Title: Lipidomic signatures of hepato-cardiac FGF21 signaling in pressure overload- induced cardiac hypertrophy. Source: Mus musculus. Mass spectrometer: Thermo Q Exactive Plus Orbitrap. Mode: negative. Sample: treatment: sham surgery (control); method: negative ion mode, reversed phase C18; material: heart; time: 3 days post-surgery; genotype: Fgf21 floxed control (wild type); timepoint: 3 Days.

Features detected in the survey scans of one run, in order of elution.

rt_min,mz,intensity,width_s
9.87,820.5648,1.5e5,14
9.87,341.0044,1.3e5,31
9.87,176.9970,1.1e5,30
9.87,403.0217,9.8e4,15
9.87,427.0214,7.0e4,57
9.87,515.0518,6.7e4,30
9.87,271.0212,6.6e4,23
9.87,236.9954,6.3e4,36
9.88,241.0103,1.5e5,29
9.88,230.9882,9.4e4,10
9.88,159.8926,8.9e4,17
9.88,399.0268,7.1e4,58
9.88,435.0278,7.0e4,33
9.88,523.0405,6.6e4,36
9.88,182.9864,6.6e4,36
9.88,319.0391,6.3e4,29
9.89,415.0216,1.1e5,33
9.89,551.0336,9.1e4,65
9.89,501.0364,7.4e4,37
9.89,473.0053,7.2e4,35
9.89,575.0531,6.8e4,64
9.89,505.0121,6.7e4,36
9.89,190.9928,6.4e4,21
9.89,271.0013,6.3e4,14
9.90,173.9251,1.3e5,17
9.90,405.0174,1.2e5,61
9.90,369.0362,9.0e4,31
9.90,223.0194,7.5e4,25
9.90,449.0238,7.4e4,34
9.92,340.8601,1.4e5,12
9.92,212.9970,7.5e4,5
9.92,268.9858,7.3e4,68
9.92,806.5631,6.7e4,9
9.92,335.0142,6.3e4,32
9.93,222.9994,1.1e5,32
9.93,479.0339,8.6e4,36
9.93,847.5829,8.0e4,14
9.93,421.0124,6.6e4,49
9.93,347.0141,6.6e4,26
9.94,245.0043,9.2e4,25
9.94,289.0119,7.8e4,30
9.94,391.0022,7.0e4,32
9.95,152.9957,1.1e5,12
9.95,186.9978,9.7e4,32
9.95,565.0490,7.6e4,65
9.97,373.0110,1.3e5,33
9.97,188.9971,1.3e5,36
9.97,794.5723,1.2e5,11
9.97,214.9931,9.4e4,61
9.98,341.8580,1.9e5,11
9.98,209.0036,1.0e5,29
9.98,333.0187,8.9e4,29
9.98,336.9936,7.1e4,28
9.98,786.5458,6.5e4,10
9.98,287.0127,6.3e4,50
9.99,265.0107,9.3e4,32
10.00,342.8557,2.3e5,12
10.00,259.0011,1.5e5,28
10.00,226.9944,1.2e5,31
10.00,200.9972,1.2e5,37
10.00,238.9946,7.5e4,39
10.00,343.8536,7.2e4,11
10.02,212.9973,9.1e4,7
10.02,264.9910,7.9e4,26
10.02,513.0362,7.0e4,34
10.04,218.9880,1.3e5,68
10.04,323.0139,1.2e5,31
10.04,230.9881,7.2e4,10
10.04,154.9913,7.0e4,29
10.04,459.0279,6.2e4,36
10.05,187.9772,1.1e5,20
10.06,246.9999,1.2e5,61
10.06,712.5298,8.5e4,10
10.06,1041.5391,7.6e4,8
10.06,539.0352,6.6e4,85
10.08,368.9998,8.3e4,65
10.08,608.5267,7.9e4,9
10.08,298.9964,7.0e4,33
10.08,252.9906,6.4e4,14
10.09,791.6196,1.7e5,15
10.09,835.5312,1.1e5,18
10.09,152.9956,8.7e4,2
10.09,597.0190,7.4e4,65
10.09,183.0064,6.7e4,29
10.10,220.8868,1.9e5,8
10.10,212.9973,9.5e4,12
10.10,905.4401,7.0e4,5
10.10,543.0286,6.7e4,6
10.10,549.0378,6.2e4,36
10.11,890.4662,1.1e5,10
10.11,197.0023,1.0e5,60
10.11,525.0194,7.6e4,49
10.11,637.0329,6.3e4,31
10.12,816.6335,8.9e4,12
10.12,393.0200,7.2e4,42
10.12,445.0122,6.7e4,32
10.12,792.6226,6.3e4,5
10.13,379.0037,6.4e4,32
10.13,461.0438,6.3e4,7
10.14,258.9008,2.2e5,6
10.14,643.0411,7.6e4,58
10.14,331.0230,6.9e4,10
10.14,593.0254,6.7e4,16
10.14,659.0357,6.6e4,26
10.14,279.0065,6.6e4,53
10.14,641.0451,6.2e4,30
10.15,513.0193,8.0e4,30
10.15,230.9878,6.7e4,4
10.15,906.4324,6.5e4,10
10.15,657.0570,6.5e4,118
10.16,537.0183,7.8e4,51
10.16,595.0231,6.4e4,79
10.17,912.4314,1.3e5,11
10.17,349.0137,1.0e5,49
10.17,909.4319,9.4e4,11
10.17,509.0442,6.7e4,26
10.18,815.6295,1.7e5,13
10.18,765.8433,6.5e4,11
10.18,619.0219,6.3e4,30
10.19,477.0381,9.8e4,15
10.19,152.9954,7.5e4,6
10.19,317.0070,7.4e4,23
10.19,541.0510,6.7e4,21
10.19,575.0163,6.6e4,17
10.19,555.0293,6.5e4,44
10.19,267.0100,6.4e4,17
10.21,834.5285,2.6e5,17
10.21,767.2373,8.4e4,10
10.21,511.0400,7.9e4,67
10.21,587.0358,7.3e4,13
10.21,673.0515,6.7e4,33
10.21,621.0383,6.7e4,47
10.21,527.0153,6.5e4,54
10.21,842.4653,6.5e4,14
10.22,865.4744,1.8e5,11
10.22,545.0258,8.6e4,48
10.22,413.0260,7.8e4,44
10.22,157.8997,7.4e4,20
10.22,615.0298,6.8e4,6
10.22,523.0228,6.6e4,30
10.22,913.4344,6.6e4,8
10.23,784.5514,7.2e4,9
10.23,493.0311,6.5e4,28
10.24,605.0264,7.6e4,11
10.24,216.9924,7.2e4,72
10.24,810.5668,6.8e4,10
10.24,595.0403,6.3e4,4
10.24,739.0607,6.3e4,8
10.24,249.0191,6.3e4,8
10.25,295.0015,8.7e4,28
10.25,571.0412,7.0e4,35
10.25,195.0066,6.9e4,52
10.27,763.5698,1.6e5,24
10.27,651.0286,7.0e4,32
10.27,697.0515,6.3e4,12
10.27,647.0536,6.3e4,4
10.27,589.0322,6.3e4,14
10.27,417.0009,6.2e4,9
10.28,584.5267,2.1e5,10
10.28,874.4709,8.9e4,10
10.29,627.0294,7.3e4,48
10.31,367.0043,8.0e4,47
10.31,481.3330,7.4e4,41
10.31,453.0185,6.4e4,59
10.32,339.0090,1.2e5,24
10.32,161.9124,6.4e4,19
10.32,298.9964,6.3e4,23
10.33,801.5656,1.9e5,13
10.33,164.9957,8.1e4,60
10.33,308.9983,8.0e4,24
10.33,363.0096,7.3e4,60
10.33,187.1061,6.7e4,30
10.33,435.0081,6.6e4,59
10.33,513.0363,6.6e4,17
10.33,219.0045,6.5e4,27
10.34,940.4883,1.3e5,9
10.34,413.0059,7.0e4,60
10.34,347.0139,6.4e4,27
10.35,905.4408,8.2e4,11
10.35,629.0254,6.5e4,65
10.37,230.9881,1.0e5,7
10.37,245.0042,6.8e4,8
10.38,860.5438,7.6e4,10
10.38,207.0044,6.6e4,60
10.39,273.0170,1.1e5,25
10.40,820.5870,1.5e5,9
10.42,198.8636,1.5e5,17
10.42,351.0091,1.2e5,61
10.42,953.4859,8.8e4,11
10.42,176.9971,7.8e4,31
10.43,818.5725,2.1e5,10
10.43,215.8454,1.9e5,12
10.43,770.5724,9.9e4,12
10.43,343.8536,8.6e4,12
10.43,397.0311,7.2e4,31
10.43,252.9906,7.1e4,43
10.44,259.9012,1.1e5,15
10.44,840.6136,1.1e5,18
10.44,301.9561,8.9e4,12
10.44,287.9041,8.0e4,10
10.45,201.8582,3.0e5,21
10.45,869.6126,8.6e4,13
10.45,202.8565,8.0e4,8
10.46,341.8581,2.1e5,10
10.46,695.5048,1.2e5,18
10.46,314.8612,8.5e4,11
10.46,276.9917,7.8e4,60
10.46,365.0053,7.0e4,29
10.46,477.0184,6.6e4,60
10.46,359.8463,6.5e4,8
10.47,726.5460,1.2e5,10
10.47,332.8275,1.1e5,10
10.47,199.8503,1.0e5,10
10.47,340.8603,6.9e4,12
10.47,321.0183,6.5e4,21
10.49,212.9102,2.7e5,20
10.49,187.9773,1.1e5,13
10.49,230.9881,7.2e4,6
10.49,298.8659,7.1e4,8
10.49,206.9720,7.1e4,20
10.49,835.6072,7.0e4,11
10.49,625.0502,6.2e4,32
10.50,868.6089,1.7e5,13
10.50,209.0036,9.7e4,24
10.50,173.9251,8.8e4,17
10.52,834.6037,1.4e5,12
10.53,355.0204,1.5e5,23
10.53,152.9958,9.1e4,25
10.53,547.0218,8.2e4,64
10.53,289.0119,7.1e4,27
10.53,154.9914,6.9e4,28
10.53,336.9937,6.4e4,20
10.55,1029.5387,7.6e4,9
10.55,194.9878,7.2e4,60
10.55,335.0142,6.6e4,26
10.55,190.9928,6.4e4,21
10.56,212.9973,8.3e4,4
10.57,881.4409,8.5e4,5
10.57,245.0043,7.9e4,16
10.57,651.0291,6.4e4,63
10.58,890.4713,1.6e5,11
10.58,561.0373,7.9e4,32
10.58,573.0201,6.4e4,55
10.58,249.0156,6.4e4,59
10.58,541.0312,6.4e4,201
10.60,810.5285,9.6e4,12
10.60,365.0248,8.9e4,31
10.60,367.0204,7.2e4,22
10.60,264.9910,6.8e4,32
10.60,451.0029,6.3e4,27
10.61,505.0119,7.0e4,25
10.61,715.0418,6.4e4,10
10.62,459.0102,6.9e4,8
10.62,180.9907,6.8e4,49
10.62,499.0410,6.7e4,28
10.62,675.0476,6.6e4,123
10.63,581.5271,3.3e5,82
10.63,220.8868,2.4e5,13
10.63,1486.0860,2.1e5,8
10.63,222.8839,2.0e5,3
10.63,212.9971,8.5e4,4
10.63,449.0070,7.1e4,148
10.63,266.9900,6.2e4,30
10.64,331.0031,8.9e4,33
10.64,591.0479,6.6e4,65
10.64,523.0234,6.5e4,8
10.64,461.0436,6.3e4,30
10.65,838.5972,2.7e5,16
10.65,683.0349,6.9e4,38
10.65,587.0355,6.8e4,15
10.66,766.5893,1.3e5,13
10.66,845.4726,8.8e4,9
10.67,840.4712,9.8e4,9
10.67,517.0312,6.4e4,21
10.68,711.5074,1.5e5,12
10.68,331.0229,6.3e4,14
10.68,561.0194,6.2e4,8
10.69,609.0387,8.8e4,52
10.69,317.0065,8.2e4,15
10.69,212.9972,7.3e4,6
10.69,411.0103,6.3e4,38
10.71,643.0236,7.8e4,9
10.71,623.0347,6.8e4,42
10.71,467.0341,6.2e4,63
10.72,710.5044,3.4e5,10
10.72,773.8408,1.0e5,10
10.72,152.9956,7.6e4,9
10.72,409.0142,7.3e4,10
10.72,607.0228,7.2e4,6
10.72,299.0163,6.3e4,12
10.73,920.4360,1.7e5,7
10.73,918.4366,1.7e5,11
10.73,850.4694,1.3e5,13
10.73,235.0031,7.5e4,13
10.73,267.0099,7.0e4,19
10.73,521.0065,6.4e4,21
10.73,603.0477,6.2e4,39
10.74,503.0159,7.4e4,211
10.75,878.4792,1.1e5,13
10.75,868.4820,1.0e5,12
10.75,613.5166,9.5e4,13
10.75,381.0202,8.8e4,43
10.75,681.0377,7.6e4,8
10.75,637.0337,6.9e4,24
10.75,904.5024,6.9e4,15
10.75,279.0064,6.4e4,8
10.75,774.8416,6.3e4,4
10.76,770.5631,1.6e5,13
10.76,598.5331,1.5e5,8
10.76,779.5591,8.4e4,9
10.76,919.4386,9.8e4,11
10.76,775.2553,9.4e4,6
10.76,495.0288,8.6e4,5
10.76,509.0444,6.8e4,30
10.78,842.5334,2.0e5,16
10.78,584.5265,1.6e5,10
10.78,917.4363,1.3e5,7
10.78,803.5706,1.1e5,10
10.78,567.0285,7.0e4,192
10.79,914.4376,8.5e4,13
10.79,161.8929,7.5e4,34
10.80,893.4444,1.1e5,11
10.80,922.4382,7.7e4,8
10.80,477.0382,7.7e4,21
10.80,363.0294,6.5e4,14
10.81,900.4871,2.7e5,7
10.81,843.5355,1.4e5,15
10.81,605.0265,8.1e4,28
10.81,615.0464,7.9e4,254
10.81,187.9409,7.6e4,23
10.81,417.0008,7.6e4,5
10.81,880.4807,7.4e4,5
10.81,413.0261,7.3e4,76
10.84,643.0411,7.7e4,176
10.85,157.8997,9.1e4,11
10.86,633.5583,7.8e4,16
10.87,582.5305,1.4e5,32
10.87,212.9972,8.8e4,6
10.87,949.4909,7.6e4,6
10.89,1131.7309,1.6e5,10
10.89,913.4454,1.2e5,8
10.89,152.9957,7.6e4,5
10.89,1072.4048,6.6e4,18
10.90,1245.7077,2.8e5,10
10.90,628.5529,1.7e5,9
10.91,872.5437,7.8e4,10
10.91,1085.7248,7.3e4,8
10.91,230.9873,7.2e4,7
10.91,625.0505,6.3e4,17
10.92,952.4874,1.2e5,10
10.92,473.2832,1.1e5,67
10.93,427.0215,7.0e4,116
10.94,1247.7126,1.1e5,10
10.98,170.9864,1.3e5,54
10.98,238.9947,6.8e4,164
11.00,187.9774,6.8e4,14
11.00,269.0057,6.4e4,98
11.01,351.0093,1.2e5,148
11.02,230.9884,8.8e4,14
11.02,334.8246,6.6e4,26
11.02,210.9162,6.5e4,38
11.03,212.9103,3.1e5,47
11.03,449.0238,7.5e4,117
11.06,321.0185,7.6e4,23
11.06,456.8335,7.4e4,27
11.09,300.9921,9.7e4,213
11.09,704.5253,6.7e4,11
11.09,336.9937,6.6e4,164
11.10,301.9561,1.4e5,44
11.10,385.0115,7.5e4,175
11.12,220.8870,2.0e5,3
11.12,222.8841,1.4e5,5
11.12,305.0233,9.3e4,140
11.13,1235.8018,1.8e5,8
11.14,152.9959,8.3e4,28
11.15,349.8175,7.3e4,23
11.16,358.8487,6.7e4,18
11.18,332.8276,1.9e5,24
11.18,322.7985,7.9e4,20
11.19,762.5462,7.2e4,16
11.19,340.8604,6.8e4,22
11.20,259.9012,3.1e5,37
11.20,199.8639,6.3e4,34
11.21,287.9041,2.2e5,22
11.21,401.8816,1.8e5,19
11.21,359.8464,1.4e5,25
11.21,219.8324,1.0e5,24
11.21,216.8456,9.2e4,27
11.23,752.5620,2.6e5,12
11.23,781.5599,2.6e5,13
11.23,622.5427,1.6e5,10
11.23,188.9972,1.3e5,182
11.23,200.8507,8.3e4,36
11.23,243.9137,8.3e4,24
11.24,804.6333,1.6e5,12
11.25,229.8614,1.3e5,22
11.25,926.4939,1.1e5,12
11.25,243.9531,1.0e5,40
11.25,314.8612,9.8e4,27
11.25,804.5778,9.4e4,30
